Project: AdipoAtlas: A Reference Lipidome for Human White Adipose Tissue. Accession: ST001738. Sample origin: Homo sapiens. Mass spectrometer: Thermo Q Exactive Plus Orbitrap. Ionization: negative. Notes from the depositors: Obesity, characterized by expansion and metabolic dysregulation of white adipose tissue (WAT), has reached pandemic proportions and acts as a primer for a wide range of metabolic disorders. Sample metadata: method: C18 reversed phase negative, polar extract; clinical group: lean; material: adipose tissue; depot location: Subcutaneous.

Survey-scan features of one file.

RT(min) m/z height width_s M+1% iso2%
27.82 110.934 1.7e6 4 - -
28.00 108.935 2.2e6 4 - -
28.15 108.935 1.3e6 3 - -
28.17 108.935 1.4e6 9 - -
28.20 132.868 1.6e6 5 - -
28.49 232.764 2.0e6 95 - -
28.49 234.761 1.3e6 78 - -
28.52 112.985 1.1e6 10 - -
28.60 112.985 1.2e6 5 - -
28.66 132.868 2.1e6 27 - -
28.81 132.868 2.1e6 9 - -
28.88 178.977 1.4e6 36 - -
28.95 132.868 2.3e6 10 - -
28.95 178.977 1.5e6 4 - -
29.00 112.985 1.3e6 30 - -
29.01 132.868 2.2e6 3 - -
29.07 178.977 1.6e6 11 - -
29.34 178.978 1.7e6 12 - -
29.50 132.868 2.0e6 3 - -
29.68 134.865 1.9e6 151 - -
29.70 178.978 2.0e6 23 - -
29.78 178.978 1.9e6 3 - -
29.80 178.978 2.0e6 5 - -
29.94 178.978 2.1e6 7 - -
30.48 178.978 2.2e6 34 - -
30.68 178.978 2.2e6 9 - -
30.73 112.985 1.4e6 100 - -
30.76 132.868 1.9e6 3 - -
30.81 178.977 2.2e6 9 - -
30.93 178.978 2.4e6 36 - -
31.04 132.868 2.0e6 12 - -
31.04 134.865 1.4e6 86 - -
31.24 132.868 1.9e6 16 - -
31.44 132.868 1.7e6 2 - -
31.46 178.978 2.2e6 2 - -
31.48 132.868 1.9e6 13 - -
31.60 112.985 1.4e6 60 - -
31.63 178.978 2.4e6 29 - -
31.64 132.868 1.8e6 6 - -
31.79 132.868 1.8e6 7 - -
